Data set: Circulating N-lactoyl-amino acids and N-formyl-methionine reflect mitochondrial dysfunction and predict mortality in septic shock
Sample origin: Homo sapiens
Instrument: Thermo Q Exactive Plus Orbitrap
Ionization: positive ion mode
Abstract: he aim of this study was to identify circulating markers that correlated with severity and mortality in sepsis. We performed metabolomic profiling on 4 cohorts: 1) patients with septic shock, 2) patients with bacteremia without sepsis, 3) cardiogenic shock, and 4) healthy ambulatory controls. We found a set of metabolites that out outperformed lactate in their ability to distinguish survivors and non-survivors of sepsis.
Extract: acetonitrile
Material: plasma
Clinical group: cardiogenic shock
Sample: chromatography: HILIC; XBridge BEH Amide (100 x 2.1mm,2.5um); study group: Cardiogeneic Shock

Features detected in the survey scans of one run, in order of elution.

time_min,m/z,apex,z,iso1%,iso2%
6.56,407.214,1.5e5,-,-,-
6.56,426.801,1.4e5,-,-,-
6.56,128.071,1.1e5,-,-,-
6.56,546.750,8.7e4,-,-,-
6.56,448.783,8.3e4,-,-,-
6.56,230.116,7.6e4,-,-,-
6.56,666.698,5.6e4,-,-,-
6.56,406.814,5.3e4,-,-,-
6.58,246.924,3.4e5,-,-,-
6.58,180.087,1.3e5,-,-,-
6.58,388.855,8.8e4,-,-,-
6.58,120.056,5.5e4,-,-,-
6.58,322.825,5.3e4,-,-,-
6.60,122.081,9.0e5,1,4,-
6.60,178.059,7.5e5,-,-,-
6.60,204.913,4.9e5,-,-,-
6.60,234.918,4.6e5,-,-,-
6.60,168.946,3.5e5,-,-,-
6.60,144.928,3.3e5,-,-,-
6.60,169.058,2.9e5,-,-,-
6.60,270.885,1.9e5,-,-,-
6.60,302.135,1.1e5,-,-,-
6.60,328.927,6.8e4,-,-,-
6.60,99.067,6.8e4,-,-,-
6.62,124.087,7.0e5,-,-,-
6.62,365.174,2.9e5,-,-,-
6.62,162.076,2.9e5,-,-,-
6.62,221.077,7.1e4,-,-,-
6.62,144.066,6.7e4,-,-,-
6.64,351.159,1.1e6,-,-,-
6.64,131.081,8.0e5,-,-,-
6.64,174.087,9.5e4,-,-,-
6.66,318.087,6.2e5,-,-,-
6.66,75.947,5.5e5,-,-,-
6.66,124.037,2.5e5,-,-,-
6.66,203.103,1.7e5,-,-,-
6.68,915.226,1.4e6,-,-,-
6.68,88.039,7.6e5,-,-,-
6.68,86.060,6.8e5,-,-,-
6.68,78.768,4.2e5,-,-,-
6.68,158.092,2.6e5,-,-,-
6.68,75.946,2.4e5,-,-,-
6.68,130.069,1.6e5,-,-,-
6.68,176.055,1.4e5,-,-,-
6.70,73.273,1.1e6,-,-,-
6.70,166.026,9.4e5,-,-,-
6.70,339.035,6.6e5,-,-,-
6.70,175.031,6.5e5,-,-,-
6.70,627.128,5.3e5,-,-,-
6.70,146.044,4.4e5,-,-,-
6.70,73.524,2.6e5,-,-,-
6.70,77.799,1.9e5,-,-,-
6.70,125.986,1.7e5,-,-,-
6.70,145.097,1.6e5,-,-,-
6.70,72.081,1.3e5,-,-,-
6.70,175.071,1.3e5,-,-,-
6.72,349.055,1.3e6,-,-,-
6.72,665.075,1.2e6,-,-,-
6.72,287.055,1.1e6,-,-,-
6.72,991.120,1.1e6,-,-,-
6.72,371.075,1.1e6,-,-,-
6.72,507.055,9.0e5,2,53,-
6.72,331.547,8.9e5,-,-,-
6.72,498.060,8.5e5,-,-,-
6.72,390.082,6.7e5,-,-,-
6.72,429.012,5.3e5,-,-,-
6.72,328.081,5.2e5,-,-,-
6.72,82.759,4.8e5,-,-,-
6.72,77.800,4.7e5,-,-,-
6.72,307.114,3.6e5,-,-,-
6.72,676.047,3.6e5,-,-,-
6.72,101.071,3.4e5,-,-,-
6.72,205.082,1.9e5,-,-,-
6.72,113.071,1.9e5,-,-,-
6.72,189.083,1.7e5,-,-,-
6.72,81.045,9.3e4,-,-,-
6.72,199.180,9.1e4,-,-,-
6.74,683.064,6.5e5,-,-,-
6.74,369.001,4.3e5,-,-,-
6.74,357.019,3.5e5,-,-,-
6.74,217.082,1.8e5,-,-,-
6.76,83.060,3.4e5,-,-,-
6.76,85.076,1.3e5,-,-,-
6.78,118.086,1.2e6,-,-,-
6.78,203.139,8.8e5,1,14,-
6.78,332.057,6.4e5,-,-,-
6.78,315.105,6.0e5,-,-,-
6.78,351.159,5.4e5,-,-,-
6.78,317.056,3.8e5,-,-,-
6.78,393.057,3.7e5,-,-,-
6.78,80.050,3.4e5,-,-,-
6.78,315.050,2.9e5,-,-,-
6.78,132.077,2.7e5,-,-,-
6.78,372.100,2.1e5,-,-,-
6.78,148.061,1.9e5,-,-,-
6.78,407.214,1.7e5,-,-,-
6.78,315.023,1.7e5,-,-,-
6.78,127.050,1.3e5,-,-,-
6.78,163.116,1.3e5,-,-,-
6.78,350.020,8.5e4,-,-,-
6.78,937.206,7.5e4,-,-,-
6.78,188.092,7.3e4,-,-,-
6.78,229.155,6.7e4,-,-,-
6.78,109.076,6.6e4,-,-,-
6.80,104.992,6.1e5,-,-,-
6.80,309.093,2.3e5,-,-,-
6.80,629.153,2.3e5,-,-,-
6.80,315.116,2.0e5,-,-,-
6.80,85.040,1.9e5,-,-,-
6.80,464.191,1.6e5,-,-,-
6.80,166.086,7.2e4,-,-,-
6.82,337.061,8.9e5,1,14,-
6.82,249.108,8.3e5,-,-,-
6.82,110.071,3.5e5,-,-,-
6.82,667.099,2.6e5,1,25,-
6.82,256.300,1.5e5,-,-,-
6.82,523.072,1.5e5,-,-,-
6.82,689.081,1.3e5,1,22,-
6.82,104.107,1.1e5,-,-,-
6.82,268.102,8.6e4,-,-,-
6.82,276.119,8.4e4,-,-,-
6.82,997.136,8.2e4,-,-,-
6.82,190.119,8.0e4,-,-,-
6.82,206.122,7.2e4,-,-,-
6.82,331.197,6.9e4,-,-,-
6.82,192.050,6.8e4,-,-,-
6.82,545.053,6.4e4,-,-,-
6.82,231.088,6.1e4,-,-,-
6.82,727.028,6.0e4,-,-,-
6.82,288.088,5.8e4,-,-,-
6.82,332.145,5.3e4,-,-,-
6.84,375.008,7.0e5,-,-,-
6.84,124.087,5.5e5,-,-,-
6.84,114.066,4.7e5,-,-,-
6.84,215.016,4.5e5,-,-,-
6.84,99.055,2.4e5,-,-,-
6.84,451.203,2.1e5,-,-,-
6.84,266.160,2.0e5,-,-,-
6.84,337.049,1.2e5,-,-,-
6.84,344.015,1.0e5,-,-,-
6.84,651.133,9.0e4,-,-,-
6.84,277.103,8.6e4,-,-,-
6.84,363.224,8.0e4,-,-,-
6.84,287.146,8.0e4,-,-,-
6.84,457.010,7.4e4,-,-,-
6.84,159.113,7.2e4,-,-,-
6.84,390.982,7.2e4,-,-,-
6.84,153.066,5.8e4,-,-,-
6.86,349.017,8.3e5,-,-,-
6.86,473.149,4.2e5,-,-,-
6.86,323.181,2.7e5,-,-,-
6.86,403.084,2.3e5,-,-,-
6.86,409.104,1.3e5,-,-,-
6.86,76.076,1.2e5,-,-,-
6.86,146.118,1.1e5,-,-,-
6.86,119.090,9.7e4,-,-,-
6.86,408.180,7.6e4,-,-,-
6.86,172.097,7.0e4,-,-,-
6.86,192.106,7.0e4,-,-,-
6.86,135.096,6.9e4,-,-,-
6.86,309.129,5.6e4,-,-,-
6.86,338.165,5.6e4,-,-,-
6.86,172.072,5.3e4,-,-,-
6.88,177.087,7.3e5,1,6,-
6.88,282.058,5.5e5,1,12,11
6.88,351.213,4.5e5,-,-,-
6.88,347.017,4.1e5,1,10,-
6.88,351.013,3.7e5,1,13,-
6.88,359.043,3.0e5,1,12,-
6.88,357.233,2.9e5,-,-,-
6.88,257.074,2.2e5,-,-,-
6.88,451.167,2.2e5,-,-,-
6.88,396.990,1.9e5,-,-,-
6.88,329.201,1.9e5,-,-,-
6.88,370.999,1.2e5,-,-,-
6.88,182.081,1.1e5,-,-,-
6.88,250.111,9.7e4,-,-,-
6.88,221.132,8.8e4,-,-,-
6.88,132.085,8.6e4,-,-,-
6.88,387.151,8.5e4,-,-,-
6.88,174.087,8.1e4,-,-,-
6.88,367.207,7.4e4,-,-,-
6.88,478.992,7.4e4,-,-,-
6.88,227.064,7.1e4,-,-,-
6.88,302.020,7.0e4,-,-,-
6.88,263.088,6.6e4,-,-,-
6.88,141.066,6.1e4,-,-,-
6.88,425.065,5.7e4,-,-,-
6.90,176.103,3.7e5,1,9,-
6.90,198.037,1.3e5,-,-,-
6.90,416.127,1.2e5,-,-,-
6.90,381.026,1.2e5,-,-,-
6.90,394.146,1.0e5,-,-,-
6.90,211.069,8.9e4,-,-,-
6.90,173.129,7.1e4,-,-,-
6.92,342.189,1.9e5,-,-,-
6.92,450.158,1.7e5,-,-,-
6.92,271.090,5.6e4,-,-,-
6.94,129.102,9.0e5,1,7,-
6.94,132.077,3.1e5,-,-,-
6.94,232.140,2.8e5,-,-,-
6.94,522.203,1.1e5,-,-,-
6.94,356.249,7.7e4,-,-,-
6.94,263.056,7.0e4,-,-,-
6.94,320.035,5.8e4,-,-,-
6.94,262.151,5.7e4,-,-,-
6.96,171.096,5.6e5,-,-,-
6.96,331.147,4.9e5,1,7,-
6.96,124.087,4.6e5,1,7,-
6.96,300.167,2.0e5,-,-,-
6.96,527.158,1.9e5,1,19,-
6.96,317.132,1.8e5,-,-,-
6.96,347.122,1.5e5,-,-,-
6.96,353.141,1.1e5,-,-,-
6.96,350.229,1.1e5,-,-,-
6.96,323.152,1.0e5,-,-,-
6.96,258.980,8.9e4,-,-,-
6.96,277.139,8.8e4,-,-,-
6.96,333.106,7.2e4,-,-,-
6.96,543.132,6.5e4,-,-,-
6.96,316.069,6.1e4,-,-,-
6.96,289.071,6.0e4,-,-,-
6.96,218.150,5.6e4,-,-,-
6.98,239.139,6.4e5,1,11,-
6.98,332.193,2.2e5,-,-,-
6.98,168.946,1.2e5,-,-,-
6.98,234.918,1.1e5,-,-,-
7.00,198.085,1.3e5,-,-,-
7.00,277.029,8.0e4,-,-,-
7.02,247.140,6.1e5,1,10,5
7.02,169.058,3.3e5,-,-,-
7.02,365.105,1.3e5,-,-,-
7.02,430.162,1.0e5,-,-,-
7.02,255.134,9.3e4,-,-,-
7.02,281.048,8.5e4,-,-,-
7.02,155.043,6.9e4,-,-,-
7.02,381.079,6.8e4,-,-,-
7.02,278.150,6.7e4,-,-,-
7.02,284.172,6.6e4,-,-,-
7.02,319.161,5.8e4,-,-,-
7.02,332.204,5.4e4,-,-,-
7.04,110.071,1.0e6,1,6,-
7.04,291.155,3.3e5,1,15,-
7.04,219.134,2.4e5,-,-,-
7.04,297.175,2.3e5,-,-,-
7.04,306.977,2.2e5,-,-,-
7.04,359.124,1.9e5,-,-,-
7.04,178.059,1.5e5,-,-,-
7.04,255.047,1.5e5,-,-,-
7.04,314.182,1.2e5,-,-,-
7.04,84.081,1.1e5,-,-,-
7.04,171.090,8.6e4,-,-,-
7.04,571.069,7.7e4,-,-,-
7.04,375.098,7.4e4,-,-,-
7.04,157.074,6.7e4,-,-,-
7.04,122.027,5.8e4,-,-,-
7.04,293.003,5.5e4,-,-,-
7.04,318.177,5.3e4,-,-,-
7.06,284.995,5.7e5,1,5,8
7.06,185.032,1.4e5,-,-,-
7.06,218.109,8.0e4,-,-,-
7.06,304.162,7.9e4,-,-,-
7.06,300.969,7.5e4,-,-,-
7.06,151.984,7.2e4,-,-,-
7.06,593.051,6.6e4,-,-,-
7.10,214.059,7.6e4,-,-,-
7.10,322.077,6.9e4,-,-,-
7.10,235.148,6.8e4,-,-,-
7.12,120.011,8.7e4,-,-,-
7.12,504.180,7.0e4,-,-,-
7.12,177.999,6.6e4,-,-,-
7.17,233.150,1.2e6,1,11,-
7.17,225.123,8.0e5,1,10,4
7.17,204.134,5.1e5,1,8,-
7.17,226.116,4.1e5,1,8,-
7.17,242.090,2.0e5,-,-,-
7.17,261.031,5.7e4,-,-,-
7.19,302.135,9.6e5,1,12,-
7.19,724.723,2.6e5,2,71,-
7.19,93.065,2.3e5,-,-,-
7.19,223.075,1.8e5,-,-,-
7.19,120.066,1.7e5,-,-,-
7.19,224.113,1.6e5,-,-,-
7.19,193.010,1.0e5,-,-,-
7.19,132.102,9.9e4,-,-,-
7.19,245.057,8.7e4,-,-,-
7.19,133.061,8.6e4,-,-,-
7.19,106.050,7.7e4,-,-,-
7.21,196.010,3.0e5,-,-,-
7.23,128.954,1.3e6,-,-,-
7.23,109.060,1.3e5,-,-,-
7.23,90.055,9.9e4,-,-,-
7.23,370.074,9.8e4,-,-,-
7.23,298.138,6.0e4,-,-,-
7.25,251.160,1.1e5,-,-,-
7.25,258.145,9.7e4,-,-,-
7.25,257.180,6.5e4,-,-,-
7.25,196.118,5.4e4,-,-,-
7.29,657.221,1.2e5,-,-,-
7.29,206.055,1.1e5,-,-,-
7.29,318.202,7.9e4,-,-,-
7.31,184.073,1.2e6,1,5,-
7.34,232.141,7.7e4,-,-,-
7.34,262.051,5.3e4,-,-,-
7.36,304.162,5.2e5,1,9,-
7.36,218.150,8.2e4,-,-,-
7.38,290.146,3.0e5,1,11,-
7.40,279.155,3.7e5,1,14,-
7.40,288.167,1.6e5,-,-,-
7.40,272.172,5.7e4,-,-,-
7.42,263.160,1.0e6,1,12,-
7.42,245.150,8.5e4,-,-,-
7.44,276.156,1.7e5,1,11,-
7.44,262.140,1.4e5,-,-,-
7.44,184.108,1.0e5,-,-,-
7.51,315.065,6.4e4,-,-,-
7.55,128.954,1.4e6,1,1,-
7.55,204.148,7.7e5,1,5,-
7.55,158.129,3.0e5,1,9,-
7.55,172.108,2.7e5,-,-,-
7.55,188.115,1.6e5,-,-,-
7.55,375.224,1.2e5,-,-,-
7.55,70.065,1.1e5,-,-,-
7.55,71.060,1.1e5,-,-,-
7.55,225.132,8.6e4,-,-,-
7.55,226.904,7.4e4,-,-,-
7.55,155.129,6.4e4,-,-,-
7.55,88.087,5.4e4,-,-,-
7.57,114.091,5.2e5,-,-,-
7.57,144.928,3.9e5,-,-,-
7.57,74.097,3.6e5,-,-,-
7.57,236.998,2.3e5,-,-,-
7.57,244.166,1.2e5,-,-,-
7.57,164.921,1.1e5,-,-,-
7.57,142.939,9.9e4,-,-,-
7.59,399.145,4.0e5,1,14,-
7.59,219.170,9.9e4,-,-,-
7.59,203.135,8.0e4,-,-,-
7.59,284.889,6.5e4,-,-,-
7.59,184.920,6.0e4,-,-,-
7.59,124.039,5.5e4,-,-,-
7.61,203.246,5.8e4,-,-,-
7.63,218.150,9.3e4,-,-,-
7.65,164.930,5.4e5,-,-,-
7.65,186.912,1.7e5,-,-,-
7.65,180.904,1.6e5,-,-,-
7.65,242.642,8.2e4,2,22,-
7.68,104.071,3.5e5,-,-,-
7.68,118.123,2.9e5,-,-,-
7.68,224.095,7.7e4,-,-,-
7.68,361.020,5.6e4,-,-,-
7.70,239.001,8.6e4,-,-,-
7.70,214.032,6.6e4,-,-,-
7.74,233.150,1.5e5,1,11,-
7.78,279.686,9.1e4,2,39,-
7.81,188.139,6.8e5,1,8,-
7.85,174.124,4.1e5,-,-,-
7.89,289.151,4.7e5,1,11,-
7.89,315.068,6.3e4,-,-,-
7.91,221.150,8.8e5,1,12,-
7.91,293.171,1.0e5,-,-,-
7.91,309.166,7.3e4,-,-,-
7.94,142.948,7.6e5,-,-,-
7.94,220.925,1.6e5,-,-,-
7.94,204.134,1.1e5,-,-,-
7.94,260.172,5.6e4,-,-,-
7.96,262.907,1.4e5,-,-,-
7.96,173.103,7.4e4,-,-,-
7.98,117.074,3.6e5,-,-,-
7.98,242.907,7.4e4,-,-,-
8.00,75.055,5.6e5,-,-,-
8.00,175.109,4.1e5,-,-,-
8.00,175.107,1.5e5,-,-,-
8.00,146.081,6.7e4,-,-,-
8.02,70.065,4.4e5,-,-,-
8.02,175.091,8.6e4,-,-,-
8.04,88.076,5.5e5,-,-,-
8.04,217.053,9.1e4,-,-,-
8.04,133.101,8.5e4,-,-,-
8.04,276.196,7.0e4,-,-,-
8.04,253.096,5.6e4,-,-,-
8.06,197.101,8.9e5,1,6,-
8.06,127.098,8.3e5,-,-,-
8.06,175.125,5.0e5,-,-,-
8.06,177.061,3.5e5,-,-,-
8.06,219.083,3.0e5,-,-,-
8.06,218.150,2.3e5,1,8,-
8.06,112.087,1.6e5,-,-,-
8.06,213.075,1.5e5,-,-,-
8.06,145.108,1.2e5,-,-,-
8.06,175.103,1.1e5,-,-,-
8.06,175.134,1.0e5,-,-,-
8.06,175.152,7.4e4,-,-,-
8.06,295.078,7.4e4,-,-,-
8.06,116.074,7.1e4,-,-,-
8.06,235.057,5.9e4,-,-,-
8.06,371.212,5.4e4,-,-,-
8.08,175.132,1.4e5,-,-,-
8.08,297.020,7.5e4,-,-,-
8.10,158.092,5.8e5,-,-,-
